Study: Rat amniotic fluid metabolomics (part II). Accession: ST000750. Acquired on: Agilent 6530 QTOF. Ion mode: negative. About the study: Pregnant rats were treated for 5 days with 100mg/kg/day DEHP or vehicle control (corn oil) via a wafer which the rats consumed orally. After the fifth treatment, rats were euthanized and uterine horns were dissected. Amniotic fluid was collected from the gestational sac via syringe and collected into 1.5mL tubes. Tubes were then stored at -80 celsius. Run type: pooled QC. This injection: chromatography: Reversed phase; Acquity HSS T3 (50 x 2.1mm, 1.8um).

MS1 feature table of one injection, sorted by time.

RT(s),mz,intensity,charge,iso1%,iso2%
1294,598.248,1.3e3,-,-,-
1294,215.870,1.2e3,-,-,-
1294,269.840,1.2e3,-,-,-
1294,710.242,1.0e3,1,34,-
1294,255.823,9.8e2,-,-,-
1294,170.871,9.3e2,-,-,-
1295,415.249,1.0e3,-,-,-
1295,536.299,3.2e3,-,-,-
1295,440.888,1.4e3,-,-,-
1296,586.315,2.1e3,1,40,21
1296,232.915,1.9e3,-,-,-
1297,562.314,3.2e3,1,32,-
1297,438.269,1.4e3,-,-,-
1298,311.219,1.3e3,-,-,-
1298,184.913,1.1e3,-,-,-
1298,277.150,1.3e3,-,-,-
1298,311.222,1.3e3,-,-,-
1298,198.930,1.2e3,-,-,-
1298,269.212,1.1e3,-,-,-
1299,498.262,1.1e3,-,-,-
1299,530.289,9.6e2,-,-,-
1299,606.300,1.6e3,1,30,-
1300,527.194,1.1e3,-,-,-
1300,299.151,1.1e3,-,-,-
1300,659.143,1.4e3,1,57,-
1300,284.877,1.1e3,-,-,-
1301,450.261,1.8e3,1,24,-
1301,379.270,1.3e3,-,-,-
1302,397.239,3.9e3,1,30,-
1303,246.887,1.1e3,-,-,-
1303,328.896,9.5e2,-,-,-
1304,383.227,1.9e3,-,-,-
1305,280.125,1.1e3,-,-,-
1305,102.948,2.6e3,-,-,-
1305,319.228,1.9e3,-,-,-
1305,299.144,1.4e3,-,-,-
1305,365.139,1.2e3,-,-,-
1306,329.127,3.2e3,1,17,-
1306,328.098,2.8e3,-,-,-
1306,576.286,2.4e3,-,-,-
1306,318.070,2.1e3,-,-,-
1306,367.244,2.1e3,-,-,-
1306,267.158,1.7e3,-,-,-
1306,397.118,1.6e3,-,-,-
1306,654.303,1.5e3,1,40,-
1306,295.226,1.4e3,-,-,-
1306,446.227,1.4e3,-,-,-
1306,449.255,3.2e3,-,-,-
1306,299.096,2.9e3,-,-,-
1306,172.869,1.0e3,-,-,-
1306,578.282,1.0e3,-,-,-
1307,552.287,3.7e3,1,25,36
1307,630.303,1.9e3,1,38,-
1307,556.323,1.3e3,-,-,-
1307,498.263,4.4e3,1,30,-
1307,956.975,1.3e3,-,-,-
1308,284.225,2.3e3,-,-,-
1308,383.257,2.2e3,1,32,-
1308,410.269,4.0e3,1,36,-
1308,298.156,3.1e3,-,-,-
1308,366.211,2.6e3,-,-,-
1308,526.314,2.6e3,1,29,-
1308,474.262,2.3e3,-,-,-
1308,417.230,1.4e3,-,-,-
1309,235.170,2.6e3,-,-,-
1309,243.196,2.9e3,-,-,-
1309,424.285,2.6e3,-,-,-
1309,201.891,1.8e3,-,-,-
1309,269.840,1.3e3,-,-,-
1309,658.245,1.1e3,-,-,-
1310,596.275,2.7e3,1,33,45
1310,674.290,2.5e3,-,-,-
1310,624.265,2.2e3,-,-,-
1310,478.294,1.4e3,-,-,-
1310,299.150,1.2e3,-,-,-
1310,610.247,3.0e3,1,45,16
1310,269.212,1.8e3,-,-,-
1310,669.275,1.1e3,-,-,-
1310,664.261,1.1e3,-,-,-
1310,243.891,1.1e3,-,-,-
1310,306.221,1.0e3,-,-,-
1310,219.846,9.9e2,-,-,-
1311,297.238,4.0e3,-,-,-
1311,379.260,2.3e3,-,-,-
1312,271.227,4.3e3,1,20,-
1312,102.950,3.0e3,-,-,-
1312,495.279,1.4e3,-,-,-
1312,293.211,3.0e3,-,-,-
1312,285.242,2.4e3,-,-,-
1313,205.840,1.7e3,-,-,-
1313,299.153,1.4e3,-,-,-
1313,260.909,1.1e3,-,-,-
1313,172.868,1.0e3,-,-,-
1313,621.320,3.2e3,-,-,-
1313,429.300,2.6e3,1,32,-
1313,475.307,2.2e3,-,-,-
1313,619.288,1.9e3,-,-,-
1313,265.151,1.5e3,-,-,-
1313,623.318,1.4e3,-,-,-
1314,736.259,1.8e3,1,34,-
1314,309.169,1.3e3,-,-,-
1314,269.837,1.1e3,-,-,-
1314,625.265,1.1e3,1,35,-
1314,529.290,3.9e3,-,-,-
1314,668.272,3.1e3,-,-,-
1314,207.836,1.9e3,-,-,-
1314,804.247,1.1e3,-,-,-
1315,233.862,1.8e3,-,-,-
1315,209.834,9.7e2,-,-,-
1316,285.243,9.4e2,-,-,-
1316,636.257,2.1e3,-,-,-
1316,622.294,1.8e3,-,-,-
1316,478.313,1.3e3,-,-,-
1317,632.319,4.6e3,1,34,12
1317,431.316,2.3e3,1,28,-
1317,694.287,2.1e3,1,43,-
1317,700.305,1.8e3,-,-,-
1317,650.278,1.4e3,1,47,-
1317,271.835,1.2e3,-,-,-
1317,762.271,9.7e2,-,-,-
1317,265.859,9.4e2,-,-,-
1317,211.917,1.1e3,-,-,-
1318,121.905,1.7e3,-,-,-
1318,647.299,1.1e3,-,-,-
1318,718.287,3.8e3,1,42,-
1318,660.259,3.8e3,1,52,-
1318,674.278,3.6e3,1,43,12
1318,724.306,2.8e3,1,34,-
1318,786.278,2.4e3,1,39,-
1318,516.286,2.0e3,-,-,-
1318,591.338,2.0e3,-,-,-
1318,854.262,1.3e3,-,-,-
1318,742.279,1.2e3,1,38,-
1318,594.304,1.2e3,-,-,-
1318,714.272,1.1e3,-,-,-
1318,583.327,1.1e3,-,-,-
1318,518.285,9.4e2,-,-,-
1319,646.287,2.8e3,-,-,-
1319,602.303,2.4e3,1,40,57
1319,680.323,1.3e3,1,59,-
1319,170.870,1.1e3,-,-,-
1319,630.241,1.4e3,-,-,-
1319,187.873,9.9e2,-,-,-
1320,568.268,3.9e3,1,33,-
1320,233.861,1.4e3,-,-,-
1320,498.320,1.0e3,-,-,-
1320,592.268,3.3e3,1,35,-
1320,600.207,2.0e3,1,52,-
1320,654.237,1.6e3,1,40,-
1320,582.235,1.4e3,-,-,-
1320,558.233,1.2e3,-,-,-
1320,722.231,9.3e2,-,-,-
1321,888.560,9.6e2,-,-,-
1321,246.889,9.5e2,-,-,-
1321,198.931,1.6e3,-,-,-
1321,117.025,9.7e2,-,-,-
1322,260.909,1.2e3,-,-,-
1322,102.946,2.7e3,-,-,-
1322,953.538,1.6e3,1,48,-
1322,365.233,1.5e3,-,-,-
1322,114.934,1.5e3,-,-,-
1322,313.238,1.0e3,-,-,-
1323,201.889,1.8e3,-,-,-
1323,203.886,1.3e3,-,-,-
1323,269.212,3.0e3,1,17,-
1323,382.263,1.1e3,-,-,-
1324,622.289,2.9e3,-,-,-
1324,762.276,2.1e3,1,39,-
1324,213.187,1.2e3,-,-,-
1324,624.287,9.8e2,-,-,-
1324,636.258,4.7e3,1,44,19
1324,650.276,4.1e3,1,44,-
1324,646.289,3.4e3,1,39,50
1324,694.288,3.2e3,-,-,-
1324,708.259,1.4e3,-,-,-
1324,684.260,1.4e3,1,40,-
1324,714.272,1.3e3,-,-,-
1325,786.274,3.0e3,1,38,-
1325,159.947,2.5e3,-,-,-
1325,504.309,2.3e3,-,-,-
1325,680.316,2.2e3,-,-,-
1325,818.590,1.7e3,1,56,-
1325,700.303,1.6e3,1,55,-
1325,736.262,1.5e3,1,46,-
1325,225.186,1.4e3,-,-,-
1325,742.275,1.4e3,1,53,-
1325,854.258,1.3e3,-,-,-
1325,688.256,1.0e3,-,-,-
1325,602.301,5.1e3,1,36,45
1325,528.308,4.6e3,1,40,-
1325,842.590,3.4e3,1,59,19
1325,724.306,3.3e3,1,40,-
1325,382.182,1.7e3,-,-,-
1325,386.198,1.6e3,-,-,-
1325,405.268,9.7e2,-,-,-
1326,585.336,1.3e3,1,39,-
1326,378.115,1.1e3,-,-,-
1326,544.271,1.4e3,-,-,-
1326,977.560,1.2e3,1,48,-
1327,600.205,4.3e3,1,44,24
